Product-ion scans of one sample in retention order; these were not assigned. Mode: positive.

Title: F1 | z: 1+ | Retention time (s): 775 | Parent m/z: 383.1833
|M/Z|Abundance|
|---:|---:|
|119.047|100|
|133.040|9|
|157.073|8|
|173.090|9|
|187.113|6|
|203.081|8|
|215.102|22|
|233.132|20|
|249.129|5|
|313.145|6|
|327.179|9|
|337.231|4|
|339.256|4|
|347.219|25|
|355.219|6|
|364.294|6|
|365.236|48|
|366.229|4|

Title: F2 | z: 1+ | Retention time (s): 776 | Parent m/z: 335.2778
|M/Z|Abundance|
|---:|---:|
|71.104|10|
|127.056|11|
|133.003|14|
|171.079|29|
|175.090|23|
|191.085|15|
|195.085|6|
|209.075|21|
|215.162|22|
|233.126|5|
|259.170|100|
|265.135|6|
|277.197|9|
|303.198|6|
|307.172|4|
|317.223|47|

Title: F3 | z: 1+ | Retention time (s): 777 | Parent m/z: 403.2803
|M/Z|Abundance|
|---:|---:|
|333.219|100|
|357.185|8|
|361.255|20|
|365.237|6|
|385.246|11|

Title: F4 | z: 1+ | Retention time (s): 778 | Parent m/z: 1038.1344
|M/Z|Abundance|
|---:|---:|
|107.905|4|
|141.069|18|
|168.056|6|
|169.063|7|
|185.059|35|
|197.071|29|
|233.026|74|
|261.091|100|
|337.123|17|
|483.096|4|
|600.277|4|
|736.184|8|
|800.150|40|
|809.707|5|
|864.111|23|

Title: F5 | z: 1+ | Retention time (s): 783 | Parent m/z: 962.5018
|M/Z|Abundance|
|---:|---:|
|209.077|6|
|493.257|82|
|777.420|100|
|944.291|8|
|945.439|27|
|962.514|8|

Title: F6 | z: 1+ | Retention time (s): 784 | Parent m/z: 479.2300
|M/Z|Abundance|
|---:|---:|
|212.866|5|
|227.068|7|
|228.070|7|
|379.247|5|
|385.131|4|
|405.178|18|
|408.965|15|
|419.299|12|
|423.197|23|
|433.230|12|
|435.338|5|
|443.295|15|
|444.277|5|
|447.353|4|
|448.743|4|
|449.367|6|
|451.260|5|
|461.144|100|
|462.180|35|
|463.084|9|
|470.276|18|
|470.924|16|

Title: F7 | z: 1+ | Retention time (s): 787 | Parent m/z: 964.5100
|M/Z|Abundance|
|---:|---:|
|209.114|4|
|493.370|43|
|494.368|57|
|495.311|40|
|739.477|4|
|777.823|9|
|778.560|39|
|779.451|100|
|920.133|5|
|929.517|8|
|934.603|4|
|946.487|29|
|947.487|46|

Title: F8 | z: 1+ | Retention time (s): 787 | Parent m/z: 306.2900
|M/Z|Abundance|
|---:|---:|
|122.061|18|
|123.050|7|
|256.272|7|
|257.260|100|
|258.209|5|
|287.252|36|

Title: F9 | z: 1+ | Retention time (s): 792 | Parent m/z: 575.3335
|M/Z|Abundance|
|---:|---:|
|259.101|7|
|299.112|100|
|301.184|13|
|321.222|5|
|333.265|7|
|390.300|5|
|505.254|6|
|510.705|5|
|515.222|11|
|519.352|10|
|529.352|10|
|531.295|4|
|539.409|5|
|540.424|14|
|545.182|21|
|557.313|39|
|558.396|33|
|566.961|6|

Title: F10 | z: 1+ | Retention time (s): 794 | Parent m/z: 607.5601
|M/Z|Abundance|
|---:|---:|
|365.275|6|
|499.114|16|
|513.207|5|
|544.331|4|
|547.399|4|
|551.233|12|
|561.416|12|
|563.499|4|
|572.340|22|
|577.393|13|
|589.342|41|
|590.377|100|
|591.317|8|

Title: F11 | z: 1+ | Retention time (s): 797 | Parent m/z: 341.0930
|M/Z|Abundance|
|---:|---:|
|133.015|9|
|173.062|26|
|193.144|6|
|209.079|29|
|239.099|5|
|240.093|9|
|267.226|4|
|271.094|8|
|278.226|10|
|280.176|6|
|281.121|17|
|283.105|15|
|284.111|43|
|285.092|72|
|295.164|11|
|296.158|17|
|297.218|7|
|299.142|8|
|303.198|8|
|305.256|11|
|313.233|10|
|322.169|22|
|323.170|100|
|324.189|5|

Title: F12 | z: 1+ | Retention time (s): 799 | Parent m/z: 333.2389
|M/Z|Abundance|
|---:|---:|
|127.105|6|
|151.113|5|
|233.111|79|
|249.105|6|
|251.101|6|
|259.084|4|
|263.131|51|
|273.242|6|
|277.181|16|
|287.162|14|
|291.137|11|
|297.175|8|
|303.182|21|
|305.131|11|
|314.252|11|
|315.195|100|
|316.194|11|

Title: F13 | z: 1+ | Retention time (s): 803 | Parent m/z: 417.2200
|M/Z|Abundance|
|---:|---:|
|119.017|100|
|120.038|72|
|121.023|20|
|126.972|7|
|133.003|6|
|157.047|9|
|278.059|6|
|279.134|7|
|295.175|6|
|296.163|19|
|297.094|27|
|343.296|6|
|347.283|8|
|361.142|16|
|371.199|40|
|381.218|7|
|385.261|4|
|389.259|5|
|398.254|11|
|399.255|54|
|400.191|9|
|400.977|9|

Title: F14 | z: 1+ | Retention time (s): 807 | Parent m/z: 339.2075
|M/Z|Abundance|
|---:|---:|
|239.083|14|
|277.142|8|
|279.148|6|
|283.096|100|
|295.137|20|
|303.262|6|
|321.193|15|

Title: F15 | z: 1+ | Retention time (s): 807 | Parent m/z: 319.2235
|M/Z|Abundance|
|---:|---:|
|221.117|17|
|249.107|100|
|263.107|6|
|291.203|12|
|301.187|17|

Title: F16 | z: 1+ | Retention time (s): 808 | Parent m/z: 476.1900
|M/Z|Abundance|
|---:|---:|
|297.151|6|
|304.288|5|
|339.261|11|
|340.238|12|
|342.083|17|
|353.167|52|
|367.173|41|
|371.196|100|
|405.258|11|
|406.268|5|
|416.260|5|
|420.264|22|
|423.344|6|
|427.302|4|
|430.212|8|
|438.223|10|
|440.301|7|
|441.232|8|
|457.255|6|
|458.220|48|
|459.218|83|
|467.156|5|

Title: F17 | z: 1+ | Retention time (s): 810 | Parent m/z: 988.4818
|M/Z|Abundance|
|---:|---:|
|209.107|7|
|493.272|100|
|519.223|98|
|569.408|11|
|737.406|19|
|803.412|75|
|927.963|7|
|928.652|47|
|970.727|19|
|971.608|98|
|972.511|6|

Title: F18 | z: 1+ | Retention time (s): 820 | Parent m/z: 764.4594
|M/Z|Abundance|
|---:|---:|
|156.952|27|
|229.054|5|
|270.993|53|
|385.035|12|
|499.095|6|
|687.328|4|
|704.492|17|
|729.378|100|
|747.508|31|

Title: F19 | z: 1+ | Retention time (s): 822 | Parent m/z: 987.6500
|M/Z|Abundance|
|---:|---:|
|926.679|10|
|927.657|99|
|970.676|100|

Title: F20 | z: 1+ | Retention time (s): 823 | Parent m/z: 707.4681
|M/Z|Abundance|
|---:|---:|
|647.459|100|
|677.267|15|
|689.516|7|
|690.446|97|

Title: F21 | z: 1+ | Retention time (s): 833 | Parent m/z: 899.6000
|M/Z|Abundance|
|---:|---:|
|838.767|11|
|839.618|96|
|881.915|6|
|882.606|100|
|883.332|5|

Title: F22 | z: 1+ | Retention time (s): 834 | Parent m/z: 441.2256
|M/Z|Abundance|
|---:|---:|
|119.039|100|
|132.988|8|
|145.035|9|
|171.048|4|
|243.066|18|
|321.094|47|
|367.191|11|
|381.212|4|
|397.186|7|
|423.264|17|
|424.285|8|

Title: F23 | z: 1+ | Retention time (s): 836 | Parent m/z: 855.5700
|M/Z|Abundance|
|---:|---:|
|793.714|6|
|794.631|42|
|795.585|91|
|837.613|100|
|838.569|83|

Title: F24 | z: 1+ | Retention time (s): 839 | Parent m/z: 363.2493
|M/Z|Abundance|
|---:|---:|
|233.139|4|
|293.137|24|
|303.218|100|
|331.198|14|
|345.157|6|

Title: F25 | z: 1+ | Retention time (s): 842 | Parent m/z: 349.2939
|M/Z|Abundance|
|---:|---:|
|89.094|6|
|131.082|35|
|149.095|5|
|215.161|60|
|223.136|4|
|233.173|8|
|273.208|100|
|279.174|8|
|291.229|8|
|303.206|6|
|331.250|13|

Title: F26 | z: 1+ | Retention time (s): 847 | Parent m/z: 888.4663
|M/Z|Abundance|
|---:|---:|
|419.185|11|
|493.267|100|
|569.382|7|
|703.400|44|
|737.397|30|
|777.418|69|
|871.462|13|

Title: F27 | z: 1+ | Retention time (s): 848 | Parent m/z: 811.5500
|M/Z|Abundance|
|---:|---:|
|750.592|12|
|751.528|100|
|752.173|4|
|793.592|33|
|794.540|91|
|795.201|5|

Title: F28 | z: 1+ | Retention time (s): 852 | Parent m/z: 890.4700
|M/Z|Abundance|
|---:|---:|
|420.194|6|
|421.256|5|
|493.222|48|
|494.249|83|
|495.255|77|
|570.366|8|
|703.404|5|
|704.490|23|
|705.365|69|
|738.464|18|
|739.358|38|
|771.120|5|
|778.447|21|
|779.429|100|
|834.404|4|
|844.318|4|
|855.326|24|
|872.376|20|
|873.400|43|

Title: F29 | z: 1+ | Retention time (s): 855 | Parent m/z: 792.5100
|M/Z|Abundance|
|---:|---:|
|133.086|17|
|135.079|4|
|165.090|5|
|184.073|100|
|247.206|7|
|291.229|7|
|607.551|6|
|651.531|11|
|750.232|4|

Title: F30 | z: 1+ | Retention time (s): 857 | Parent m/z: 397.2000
|M/Z|Abundance|
|---:|---:|
|119.043|36|
|133.020|7|
|134.999|5|
|149.042|6|
|157.044|4|
|171.062|6|
|173.019|7|
|185.037|5|
|199.079|18|
|207.083|12|
|217.075|13|
|245.093|5|
|263.085|100|

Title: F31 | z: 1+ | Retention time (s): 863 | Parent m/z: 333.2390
|M/Z|Abundance|
|---:|---:|
|151.086|4|
|233.114|23|
|249.185|5|
|263.119|77|
|270.300|8|
|275.150|7|
|277.087|15|
|287.174|10|
|291.135|4|
|297.270|6|
|303.177|33|
|305.195|10|
|314.255|20|
|315.176|100|
|316.148|7|

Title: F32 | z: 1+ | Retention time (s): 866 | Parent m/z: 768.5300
|M/Z|Abundance|
|---:|---:|
|707.522|4|
|708.521|14|
|750.602|54|
|751.503|100|

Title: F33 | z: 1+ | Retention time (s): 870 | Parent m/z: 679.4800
|M/Z|Abundance|
|---:|---:|
|619.451|19|
|661.523|34|
|662.453|100|
|663.098|4|

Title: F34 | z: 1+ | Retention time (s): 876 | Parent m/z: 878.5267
|M/Z|Abundance|
|---:|---:|
|229.069|12|
|270.985|83|
|343.280|4|
|385.244|16|
|403.270|4|
|457.356|7|
|499.232|15|
|517.411|8|
|613.436|6|
|687.516|4|
|726.469|4|
|801.494|10|
|815.511|5|
|843.443|100|
|860.603|7|
|861.575|12|

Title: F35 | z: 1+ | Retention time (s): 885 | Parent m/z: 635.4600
|M/Z|Abundance|
|---:|---:|
|575.446|12|
|617.511|74|
|618.409|100|

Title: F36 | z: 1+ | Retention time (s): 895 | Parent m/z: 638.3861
|M/Z|Abundance|
|---:|---:|
|578.430|6|
|619.503|5|
|620.443|100|
|621.421|75|

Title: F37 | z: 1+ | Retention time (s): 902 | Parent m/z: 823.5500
|M/Z|Abundance|
|---:|---:|
|235.056|7|
|291.185|8|
|763.539|100|
|806.572|47|
|807.534|15|

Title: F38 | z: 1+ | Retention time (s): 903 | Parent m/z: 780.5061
|M/Z|Abundance|
|---:|---:|
|235.059|14|
|279.107|5|
|291.211|17|
|335.199|9|
|637.351|5|
|719.627|7|
|720.533|66|
|762.590|4|
|763.526|100|

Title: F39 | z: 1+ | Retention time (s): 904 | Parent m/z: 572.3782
|M/Z|Abundance|
|---:|---:|
|116.835|6|
|121.065|46|
|133.086|100|
|165.091|46|
|177.112|18|
|184.073|63|
|209.116|18|
|223.199|6|
|223.886|6|
|228.095|5|
|247.205|53|
|252.011|7|
|273.222|7|
|291.231|75|
|297.323|6|
|318.000|8|
|325.229|7|
|341.674|7|
|359.207|9|
|368.785|7|
|383.274|6|
|393.254|6|
|402.433|6|
|403.227|8|
|567.763|8|

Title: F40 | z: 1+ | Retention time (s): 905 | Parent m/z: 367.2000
|M/Z|Abundance|
|---:|---:|
|261.146|25|
|269.127|7|
|297.122|86|
|303.229|5|
|315.133|7|
|331.224|66|
|339.205|6|
|367.200|100|

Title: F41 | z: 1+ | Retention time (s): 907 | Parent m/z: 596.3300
|M/Z|Abundance|
|---:|---:|
|184.073|100|

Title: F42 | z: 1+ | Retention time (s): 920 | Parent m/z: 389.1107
|M/Z|Abundance|
|---:|---:|
|121.069|15|
|211.092|16|
|315.230|25|
|333.119|20|
|351.206|96|
|352.210|30|
|353.203|100|

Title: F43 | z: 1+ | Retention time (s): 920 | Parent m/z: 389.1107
|M/Z|Abundance|
|---:|---:|
|167.086|6|
|247.145|5|
|277.132|8|
|287.200|6|
|291.351|5|
|296.148|7|
|297.045|53|
|301.270|7|
|304.226|8|
|315.161|17|
|317.292|9|
|329.210|6|
|331.250|6|
|332.178|10|
|333.123|49|
|342.280|12|
|343.287|17|
|345.261|11|
|347.243|6|
|351.170|28|
|352.173|16|
|353.193|57|
|361.190|10|
|366.375|6|
|370.186|25|
|371.224|100|
|372.259|23|
|380.347|17|

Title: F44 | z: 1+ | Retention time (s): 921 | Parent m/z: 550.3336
|M/Z|Abundance|
|---:|---:|
|228.113|5|
|265.137|14|
|445.268|8|
|463.327|6|
|506.210|8|
|507.258|50|
|532.311|18|
|533.370|100|

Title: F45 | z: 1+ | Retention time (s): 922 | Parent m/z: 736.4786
|M/Z|Abundance|
|---:|---:|
|235.040|10|
|279.060|5|
|291.185|14|
|335.202|7|
|593.318|4|
|676.499|43|
|719.491|100|

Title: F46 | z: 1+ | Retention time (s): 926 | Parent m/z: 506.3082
|M/Z|Abundance|
|---:|---:|
|265.143|8|
|407.190|8|
|488.482|16|
|489.348|100|

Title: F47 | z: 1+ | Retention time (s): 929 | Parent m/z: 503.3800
|M/Z|Abundance|
|---:|---:|
|361.299|5|
|362.296|29|
|485.424|43|
|486.359|100|

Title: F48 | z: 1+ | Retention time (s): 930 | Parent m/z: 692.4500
|M/Z|Abundance|
|---:|---:|
|235.058|9|
|279.081|4|
|291.178|12|
|335.211|7|
|549.311|7|
|632.468|33|
|675.426|100|
|676.149|4|

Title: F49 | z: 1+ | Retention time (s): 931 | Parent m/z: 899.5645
|M/Z|Abundance|
|---:|---:|
|296.154|22|
|340.212|21|
|354.237|10|
|384.248|14|
|428.314|17|
|440.344|21|
|471.338|16|
|472.321|13|
|484.380|26|
|515.370|16|
|528.394|45|
|559.366|12|
|572.453|45|
|604.444|9|
|616.463|36|
|632.505|10|
|660.513|46|
|676.576|14|
|704.526|17|
|720.544|18|
|748.555|100|
|751.482|16|
|764.546|25|
|765.482|22|
|779.558|13|
|792.580|26|
|808.591|62|
|882.585|12|

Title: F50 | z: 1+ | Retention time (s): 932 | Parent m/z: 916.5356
|M/Z|Abundance|
|---:|---:|
|195.050|6|
|235.054|6|
|238.992|9|
|247.133|14|
|255.103|6|
|273.237|5|
|279.137|6|
|283.013|56|
|289.222|7|
|291.141|52|
|299.135|8|
|317.267|9|
|327.036|17|
|335.188|28|
|343.164|7|
|371.034|10|
|387.216|4|
|415.121|7|
|459.139|5|
|503.204|6|
|547.227|4|
|773.452|14|
|898.501|6|
|899.509|100|

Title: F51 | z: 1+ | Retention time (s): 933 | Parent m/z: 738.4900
|M/Z|Abundance|
|---:|---:|
|191.035|4|
|235.048|16|
|236.069|9|
|237.077|6|
|279.064|7|
|280.117|5|
|291.172|19|
|292.193|16|
|293.196|10|
|335.202|7|
|336.211|8|
|337.225|6|
|594.370|4|
|595.410|9|
|678.557|4|
|703.444|4|
|720.528|10|
|721.513|100|

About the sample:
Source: Homo sapiens
Acquired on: LTQ Orbitrap Velos
Preparation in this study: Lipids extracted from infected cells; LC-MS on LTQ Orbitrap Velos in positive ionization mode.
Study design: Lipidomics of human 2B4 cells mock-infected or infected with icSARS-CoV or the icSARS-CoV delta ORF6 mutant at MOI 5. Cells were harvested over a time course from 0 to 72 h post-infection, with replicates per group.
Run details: strain: 2B4; time: 60 h post-infection; dose: MOI 5; treatment: icSARS-CoV infection; material: cells; method: lipidomics, positive ionization, LTQ Orbitrap Velos
Dataset: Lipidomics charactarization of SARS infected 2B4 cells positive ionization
